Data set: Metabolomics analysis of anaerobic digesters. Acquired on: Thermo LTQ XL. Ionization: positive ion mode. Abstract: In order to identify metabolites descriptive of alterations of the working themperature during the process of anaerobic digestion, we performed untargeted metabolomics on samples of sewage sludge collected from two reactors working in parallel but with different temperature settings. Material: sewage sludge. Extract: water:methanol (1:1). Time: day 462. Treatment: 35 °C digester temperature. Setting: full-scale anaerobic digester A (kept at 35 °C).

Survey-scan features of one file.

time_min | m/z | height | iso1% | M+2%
8.83 | 222.151 | 7.9e3 | - | -
8.84 | 269.099 | 9.5e3 | - | -
8.84 | 273.030 | 9.5e3 | - | -
8.84 | 305.087 | 7.7e3 | - | -
8.86 | 373.244 | 1.3e4 | - | -
8.86 | 541.840 | 9.6e3 | - | -
8.87 | 268.097 | 3.0e4 | - | -
8.87 | 130.108 | 2.2e4 | - | -
8.87 | 153.032 | 2.1e4 | - | -
8.89 | 217.154 | 4.9e4 | 19 | -
8.89 | 81.987 | 2.0e4 | - | -
8.90 | 181.028 | 1.5e5 | - | -
8.90 | 599.881 | 1.3e4 | - | -
8.90 | 146.094 | 1.3e4 | - | -
8.90 | 99.091 | 7.7e3 | - | -
8.92 | 64.015 | 2.6e5 | - | -
8.92 | 187.036 | 9.1e3 | - | -
8.93 | 60.055 | 2.4e4 | - | -
8.93 | 237.123 | 1.3e4 | - | -
8.95 | 192.141 | 8.5e4 | 9 | -
8.95 | 286.097 | 1.2e4 | - | -
8.95 | 195.043 | 1.1e4 | - | -
8.96 | 253.118 | 1.1e4 | - | -
8.96 | 553.207 | 1.0e4 | - | -
8.96 | 267.172 | 9.3e3 | - | -
8.96 | 701.495 | 8.6e3 | - | -
8.96 | 243.287 | 8.5e3 | - | -
8.98 | 140.001 | 1.9e5 | - | -
8.98 | 599.379 | 1.8e4 | - | -
8.98 | 563.351 | 1.5e4 | - | -
8.98 | 610.345 | 8.1e3 | - | -
8.99 | 286.106 | 3.2e4 | - | -
8.99 | 286.122 | 2.8e4 | - | -
8.99 | 104.992 | 2.1e4 | - | -
8.99 | 129.102 | 1.0e4 | - | -
9.04 | 609.843 | 1.2e4 | - | -
9.04 | 164.120 | 1.0e4 | - | -
9.05 | 64.015 | 3.3e5 | - | -
9.05 | 233.149 | 7.4e4 | 11 | -
9.07 | 621.392 | 1.8e4 | 116 | -
9.07 | 166.114 | 1.0e4 | - | -
9.08 | 214.084 | 8.5e3 | - | -
9.10 | 288.118 | 2.4e4 | - | -
9.10 | 631.858 | 1.4e4 | - | -
9.10 | 585.363 | 1.0e4 | - | -
9.10 | 59.073 | 8.7e3 | - | -
9.10 | 139.990 | 8.2e3 | - | -
9.10 | 382.028 | 8.0e3 | - | -
9.10 | 286.135 | 7.9e3 | - | -
9.11 | 338.968 | 1.0e4 | - | -
9.11 | 139.050 | 9.7e3 | - | -
9.11 | 146.099 | 9.5e3 | - | -
9.13 | 182.081 | 4.8e4 | - | -
9.13 | 326.066 | 3.4e4 | - | -
9.13 | 199.039 | 3.0e4 | - | -
9.13 | 81.987 | 2.7e4 | - | -
9.13 | 350.068 | 1.5e4 | - | -
9.13 | 222.005 | 1.2e4 | - | -
9.13 | 182.031 | 1.1e4 | - | -
9.13 | 306.263 | 1.0e4 | - | -
9.13 | 60.349 | 9.5e3 | - | -
9.14 | 201.026 | 3.3e4 | - | -
9.14 | 309.097 | 1.5e4 | - | -
9.14 | 643.406 | 1.4e4 | - | -
9.14 | 294.929 | 8.7e3 | - | -
9.17 | 60.044 | 3.1e5 | - | -
9.17 | 286.107 | 4.0e4 | - | -
9.17 | 180.978 | 2.9e4 | - | -
9.17 | 153.090 | 2.9e4 | - | -
9.17 | 237.944 | 1.3e4 | - | -
9.17 | 162.148 | 1.2e4 | - | -
9.17 | 155.087 | 1.1e4 | - | -
9.17 | 168.123 | 7.7e3 | - | -
9.18 | 286.099 | 1.3e4 | - | -
9.20 | 59.053 | 9.2e3 | - | -
9.21 | 164.106 | 2.9e4 | - | -
9.21 | 114.091 | 1.4e4 | - | -
9.21 | 269.100 | 1.1e4 | - | -
9.23 | 203.139 | 8.9e4 | - | -
9.23 | 288.191 | 1.5e4 | - | -
9.23 | 199.001 | 1.3e4 | - | -
9.23 | 455.347 | 1.1e4 | - | -
9.24 | 60.044 | 2.9e5 | - | -
9.24 | 150.058 | 4.6e4 | - | -
9.24 | 359.229 | 1.2e4 | - | -
9.24 | 335.110 | 1.1e4 | - | -
9.24 | 275.110 | 9.6e3 | - | -
9.27 | 117.113 | 5.1e4 | - | -
9.27 | 286.122 | 3.0e4 | - | -
9.27 | 289.112 | 2.0e4 | - | -
9.27 | 256.973 | 1.7e4 | - | -
9.27 | 286.096 | 1.5e4 | - | -
9.27 | 319.136 | 1.4e4 | - | -
9.27 | 348.053 | 1.3e4 | - | -
9.27 | 287.121 | 1.2e4 | - | -
9.27 | 398.002 | 1.0e4 | - | -
9.27 | 643.908 | 9.2e3 | - | -
9.27 | 270.093 | 9.2e3 | - | -
9.27 | 141.005 | 7.9e3 | - | -
9.29 | 346.163 | 1.1e4 | - | -
9.30 | 219.017 | 6.9e4 | - | -
9.30 | 98.975 | 1.1e4 | - | -
9.32 | 64.015 | 3.2e5 | - | -
9.32 | 179.048 | 8.6e4 | - | -
9.32 | 325.073 | 5.5e4 | - | -
9.32 | 81.987 | 2.4e4 | - | -
9.32 | 237.090 | 1.1e4 | - | -
9.33 | 192.141 | 1.1e5 | - | -
9.33 | 100.112 | 1.1e4 | - | -
9.33 | 246.144 | 9.8e3 | - | -
9.35 | 136.940 | 9.1e4 | - | -
9.35 | 304.063 | 2.7e4 | - | -
9.35 | 146.094 | 1.4e4 | - | -
9.35 | 324.992 | 1.1e4 | - | -
9.35 | 286.044 | 9.5e3 | - | -
9.36 | 60.044 | 3.1e5 | - | -
9.36 | 384.082 | 2.8e4 | - | -
9.36 | 324.062 | 1.5e4 | - | -
9.36 | 217.004 | 1.1e4 | - | -
9.36 | 77.071 | 1.1e4 | - | -
9.36 | 164.140 | 8.6e3 | - | -
9.36 | 363.162 | 8.2e3 | - | -
9.36 | 96.921 | 8.2e3 | - | -
9.38 | 287.036 | 8.1e4 | - | -
9.38 | 158.996 | 5.8e4 | - | -
9.38 | 120.966 | 4.8e4 | - | -
9.38 | 158.012 | 2.8e4 | - | -
9.38 | 297.991 | 1.7e4 | - | -
9.38 | 379.136 | 1.6e4 | - | -
9.38 | 105.042 | 1.2e4 | - | -
9.38 | 289.032 | 9.7e3 | - | -
9.38 | 243.287 | 8.2e3 | - | -
9.38 | 327.070 | 8.2e3 | - | -
9.39 | 164.107 | 4.4e4 | - | -
9.42 | 256.939 | 3.1e4 | - | -
9.42 | 289.113 | 2.0e4 | - | -
9.42 | 346.163 | 1.6e4 | - | -
9.42 | 498.364 | 9.5e3 | - | -
9.44 | 74.096 | 2.0e5 | - | -
9.44 | 140.001 | 1.9e5 | - | -
9.44 | 247.166 | 1.3e4 | - | -
9.44 | 423.163 | 1.1e4 | - | -
9.44 | 98.975 | 1.0e4 | - | -
9.44 | 479.277 | 9.4e3 | - | -
9.44 | 83.060 | 8.8e3 | - | -
9.44 | 86.096 | 8.6e3 | - | -
9.44 | 315.031 | 8.3e3 | - | -
9.44 | 269.096 | 8.0e3 | - | -
9.44 | 286.183 | 8.0e3 | - | -
9.45 | 183.047 | 2.1e4 | - | -
9.45 | 286.098 | 1.9e4 | - | -
9.47 | 146.093 | 2.0e4 | - | -
9.47 | 324.062 | 1.2e4 | - | -
9.47 | 164.080 | 9.9e3 | - | -
9.48 | 170.128 | 7.5e4 | - | -
9.48 | 286.105 | 6.2e4 | - | -
9.48 | 286.120 | 5.6e4 | 24 | -
9.48 | 223.074 | 2.6e4 | - | -
9.48 | 256.964 | 1.4e4 | - | -
9.48 | 354.942 | 9.3e3 | - | -
9.50 | 196.952 | 6.4e4 | - | -
9.50 | 164.112 | 6.1e4 | - | -
9.50 | 268.097 | 4.9e4 | - | -
9.50 | 219.134 | 4.3e4 | - | -
9.50 | 290.171 | 1.2e4 | - | -
9.50 | 297.965 | 8.9e3 | - | -
9.51 | 60.044 | 3.3e5 | - | -
9.51 | 59.060 | 3.1e4 | - | -
9.51 | 131.162 | 1.9e4 | - | -
9.51 | 260.044 | 1.6e4 | - | -
9.51 | 458.636 | 9.2e3 | - | -
9.51 | 687.433 | 8.5e3 | - | -
9.53 | 316.985 | 1.6e4 | - | -
9.53 | 59.061 | 1.5e4 | - | -
9.53 | 611.172 | 1.1e4 | - | -
9.54 | 164.106 | 4.2e4 | - | -
9.54 | 218.033 | 3.6e4 | - | -
9.54 | 204.141 | 2.7e4 | - | -
9.54 | 343.003 | 1.8e4 | - | -
9.54 | 269.099 | 1.2e4 | - | -
9.54 | 286.090 | 1.1e4 | - | -
9.54 | 252.101 | 1.1e4 | - | -
9.54 | 302.196 | 7.6e3 | - | -
9.56 | 325.072 | 7.2e4 | - | -
9.56 | 59.061 | 1.0e4 | - | -
9.56 | 307.043 | 8.5e3 | - | -
9.56 | 294.929 | 8.4e3 | - | -
9.57 | 274.176 | 1.5e4 | - | -
9.57 | 104.992 | 1.5e4 | - | -
9.57 | 193.143 | 1.2e4 | - | -
9.57 | 306.050 | 9.0e3 | - | -
9.57 | 105.042 | 8.3e3 | - | -
9.59 | 326.067 | 5.4e4 | - | -
9.59 | 81.987 | 3.4e4 | - | -
9.59 | 112.895 | 1.4e4 | - | -
9.59 | 324.077 | 1.3e4 | - | -
9.59 | 278.955 | 1.2e4 | - | -
9.59 | 124.087 | 1.0e4 | - | -
9.60 | 203.139 | 8.5e4 | - | -
9.60 | 322.073 | 5.6e4 | - | -
9.60 | 430.302 | 2.2e4 | 25 | -
9.60 | 222.152 | 1.4e4 | - | -
9.60 | 241.049 | 1.1e4 | - | -
9.62 | 99.091 | 1.2e4 | - | -
9.62 | 240.999 | 1.1e4 | - | -
9.62 | 270.094 | 9.9e3 | - | -
9.63 | 118.086 | 3.2e5 | - | -
9.63 | 178.125 | 5.1e4 | - | -
9.65 | 165.109 | 2.4e5 | - | -
9.65 | 145.108 | 2.3e4 | - | -
9.65 | 309.098 | 2.3e4 | - | -
9.65 | 391.284 | 1.4e4 | - | -
9.65 | 286.136 | 1.1e4 | - | -
9.65 | 105.042 | 9.0e3 | - | -
9.65 | 199.001 | 8.2e3 | - | -
9.66 | 140.001 | 1.3e5 | - | -
9.66 | 305.047 | 1.2e5 | - | -
9.66 | 286.120 | 6.0e4 | - | -
9.66 | 349.084 | 3.6e4 | - | -
9.66 | 316.063 | 2.7e4 | - | -
9.66 | 310.092 | 1.8e4 | - | -
9.66 | 207.159 | 1.6e4 | - | -
9.66 | 72.080 | 1.4e4 | - | -
9.66 | 354.040 | 1.4e4 | - | -
9.68 | 332.058 | 3.2e5 | 7 | 6
9.68 | 60.044 | 3.0e5 | - | -
9.68 | 74.096 | 2.7e5 | - | -
9.68 | 88.075 | 2.3e5 | - | -
9.68 | 77.071 | 8.8e3 | - | -
9.68 | 149.117 | 7.7e3 | - | -
9.69 | 64.015 | 2.9e5 | - | -
9.69 | 326.068 | 6.1e4 | 16 | -
9.69 | 204.016 | 1.0e4 | - | -
9.71 | 370.014 | 2.5e4 | - | -
9.71 | 220.075 | 1.3e4 | - | -
9.71 | 304.186 | 8.8e3 | - | -
9.72 | 308.095 | 3.5e5 | - | -
9.72 | 286.089 | 1.0e4 | - | -
9.74 | 81.988 | 3.5e4 | - | -
9.75 | 118.086 | 3.6e5 | - | -
9.75 | 176.139 | 8.6e4 | - | -
9.75 | 168.122 | 8.0e3 | - | -
9.77 | 189.123 | 5.1e4 | - | -
9.77 | 205.118 | 1.0e4 | - | -
9.78 | 286.107 | 6.1e4 | - | -
9.78 | 164.103 | 3.2e4 | - | -
9.78 | 246.144 | 1.7e4 | - | -
9.78 | 459.138 | 8.6e3 | - | -
9.80 | 164.106 | 8.8e4 | - | -
9.80 | 286.121 | 6.7e4 | - | -
9.80 | 224.070 | 5.3e4 | - | -
9.80 | 260.160 | 2.5e4 | - | -
9.80 | 247.057 | 2.5e4 | - | -
9.80 | 309.099 | 1.8e4 | - | -
9.80 | 466.624 | 1.0e4 | - | -
9.80 | 72.080 | 9.8e3 | - | -
9.81 | 286.107 | 5.5e4 | - | -
9.81 | 286.123 | 4.1e4 | - | -
9.81 | 593.201 | 2.4e4 | - | -
9.81 | 324.077 | 1.4e4 | - | -
9.81 | 214.083 | 1.3e4 | - | -
9.81 | 104.107 | 1.1e4 | - | -
9.83 | 176.139 | 3.4e5 | 3 | -
9.83 | 74.096 | 2.0e5 | - | -
9.83 | 609.175 | 5.3e4 | - | -
9.83 | 167.110 | 1.3e4 | - | -
9.83 | 77.004 | 1.0e4 | - | -
9.84 | 449.216 | 1.9e5 | - | -
9.84 | 263.178 | 1.2e5 | - | -
9.84 | 281.189 | 6.2e4 | - | -
9.84 | 197.059 | 4.2e4 | - | -
9.84 | 212.086 | 3.1e4 | - | -
9.84 | 305.087 | 2.1e4 | - | -
9.84 | 571.219 | 2.0e4 | - | -
9.84 | 553.208 | 1.8e4 | - | -
9.87 | 288.117 | 3.7e4 | - | -
9.87 | 286.131 | 1.8e4 | - | -
9.89 | 166.112 | 1.8e4 | - | -
9.89 | 222.112 | 1.2e4 | - | -
9.89 | 268.083 | 1.1e4 | - | -
9.90 | 146.094 | 2.8e4 | - | -
9.90 | 320.082 | 2.1e4 | - | -
9.90 | 279.159 | 2.0e4 | - | -
9.90 | 286.091 | 1.6e4 | - | -
9.90 | 306.075 | 1.6e4 | - | -
9.90 | 326.053 | 1.4e4 | - | -
9.90 | 115.086 | 1.3e4 | - | -
9.90 | 414.321 | 1.1e4 | - | -
9.90 | 194.763 | 1.1e4 | - | -
9.90 | 158.984 | 9.8e3 | - | -
9.92 | 303.022 | 1.7e4 | - | -
9.92 | 370.295 | 1.6e4 | - | -
9.92 | 163.132 | 8.4e3 | - | -
9.93 | 303.076 | 1.2e5 | 28 | 16
9.93 | 268.096 | 5.6e4 | - | -
9.93 | 320.075 | 2.4e4 | - | -
9.93 | 303.029 | 2.4e4 | - | -
9.93 | 391.284 | 1.6e4 | - | -
9.95 | 622.154 | 3.5e5 | 13 | 14
9.95 | 605.127 | 2.5e5 | 18 | 16
9.95 | 304.063 | 6.5e4 | - | -
9.95 | 286.136 | 1.3e4 | - | -
9.96 | 307.059 | 2.5e4 | - | -
9.96 | 307.067 | 1.7e4 | - | -
9.97 | 268.103 | 1.3e5 | 14 | -
9.99 | 302.992 | 3.8e4 | - | -
9.99 | 303.039 | 2.4e4 | - | -
9.99 | 303.099 | 2.2e4 | - | -
9.99 | 289.110 | 1.4e4 | - | -
9.99 | 320.124 | 1.2e4 | - | -
10.00 | 306.067 | 8.8e4 | - | -
10.00 | 321.090 | 3.8e4 | - | -
10.00 | 319.928 | 1.1e4 | - | -
10.00 | 458.346 | 1.1e4 | - | -
10.02 | 303.061 | 1.7e5 | - | -
10.02 | 303.052 | 6.1e4 | - | -
10.02 | 322.098 | 5.5e4 | - | -
10.02 | 320.103 | 4.6e4 | - | -
10.02 | 303.093 | 2.6e4 | - | -
10.02 | 382.041 | 1.9e4 | - | -
10.02 | 571.167 | 1.4e4 | - | -
10.02 | 361.120 | 1.3e4 | - | -
10.03 | 643.084 | 1.8e4 | - | -
10.03 | 270.094 | 1.3e4 | - | -
10.05 | 286.128 | 3.3e4 | - | -
10.05 | 164.103 | 3.1e4 | - | -
10.05 | 286.098 | 2.9e4 | - | -
10.05 | 269.101 | 1.7e4 | - | -
10.05 | 362.105 | 1.4e4 | - | -
10.06 | 320.087 | 4.6e4 | - | -
10.06 | 287.121 | 2.3e4 | - | -
10.06 | 60.063 | 1.5e4 | - | -
10.06 | 114.091 | 1.3e4 | - | -
10.06 | 77.004 | 1.1e4 | - | -
10.08 | 570.163 | 6.4e4 | - | -
10.08 | 288.117 | 6.0e4 | - | -
10.11 | 165.109 | 3.1e5 | - | -
10.11 | 285.973 | 1.5e4 | - | -
10.11 | 222.112 | 1.2e4 | - | -
10.11 | 164.095 | 1.1e4 | - | -
10.12 | 286.254 | 1.6e4 | - | -
10.12 | 286.183 | 1.3e4 | - | -
10.14 | 341.023 | 3.1e5 | 11 | 8
10.14 | 286.129 | 3.0e4 | - | -
10.14 | 325.069 | 2.2e4 | - | -
10.14 | 144.101 | 2.0e4 | - | -
10.14 | 286.044 | 1.5e4 | - | -
10.14 | 327.045 | 1.5e4 | - | -
10.14 | 401.036 | 9.5e3 | - | -
10.15 | 164.107 | 1.1e5 | - | -
10.15 | 286.121 | 7.8e4 | - | -
10.15 | 286.107 | 7.5e4 | - | -
10.15 | 268.097 | 5.2e4 | - | -
10.15 | 289.113 | 2.8e4 | - | -
10.15 | 270.100 | 1.2e4 | - | -
10.17 | 450.215 | 2.4e4 | - | -
10.17 | 572.159 | 1.8e4 | - | -
10.17 | 268.081 | 1.2e4 | - | -
10.17 | 431.204 | 9.8e3 | - | -
10.18 | 170.128 | 2.7e4 | - | -
10.18 | 553.209 | 2.7e4 | - | -
10.18 | 277.052 | 2.5e4 | - | -
10.18 | 571.220 | 2.4e4 | - | -
10.20 | 449.216 | 2.5e5 | 13 | 11
10.20 | 226.122 | 1.7e4 | - | -
10.20 | 81.987 | 1.5e4 | - | -
10.20 | 164.095 | 1.3e4 | - | -
10.20 | 199.180 | 1.2e4 | - | -
10.21 | 263.178 | 8.0e4 | 12 | -
10.21 | 281.189 | 5.1e4 | - | -
10.21 | 229.154 | 1.7e4 | - | -
10.22 | 176.139 | 1.9e5 | - | -
10.22 | 123.091 | 1.5e5 | - | -
10.22 | 330.151 | 6.2e4 | - | -
10.22 | 164.079 | 2.3e4 | - | -
10.22 | 214.084 | 1.5e4 | - | -
10.22 | 164.125 | 1.3e4 | - | -
10.22 | 331.172 | 1.0e4 | - | -
10.22 | 104.107 | 9.5e3 | - | -
10.24 | 178.125 | 5.2e4 | - | -
10.24 | 114.091 | 1.5e4 | - | -
10.24 | 324.061 | 9.6e3 | - | -
10.24 | 306.263 | 9.4e3 | - | -
10.25 | 164.105 | 4.7e4 | - | -
10.25 | 305.087 | 2.3e4 | - | -
10.25 | 378.979 | 1.5e4 | - | -
10.25 | 193.142 | 7.6e3 | - | -
10.27 | 609.175 | 9.8e4 | 21 | 24
10.27 | 401.177 | 4.4e4 | - | -
10.27 | 268.082 | 1.7e4 | - | -
10.28 | 116.070 | 1.5e5 | - | -
10.28 | 212.086 | 3.9e4 | - | -
10.28 | 458.636 | 2.4e4 | - | -
10.28 | 201.026 | 2.0e4 | - | -
10.28 | 384.081 | 1.8e4 | - | -
10.28 | 447.640 | 1.3e4 | - | -
10.28 | 124.087 | 1.3e4 | - | -
10.28 | 608.117 | 1.1e4 | - | -
10.28 | 100.112 | 9.5e3 | - | -
10.30 | 60.044 | 3.5e5 | - | -
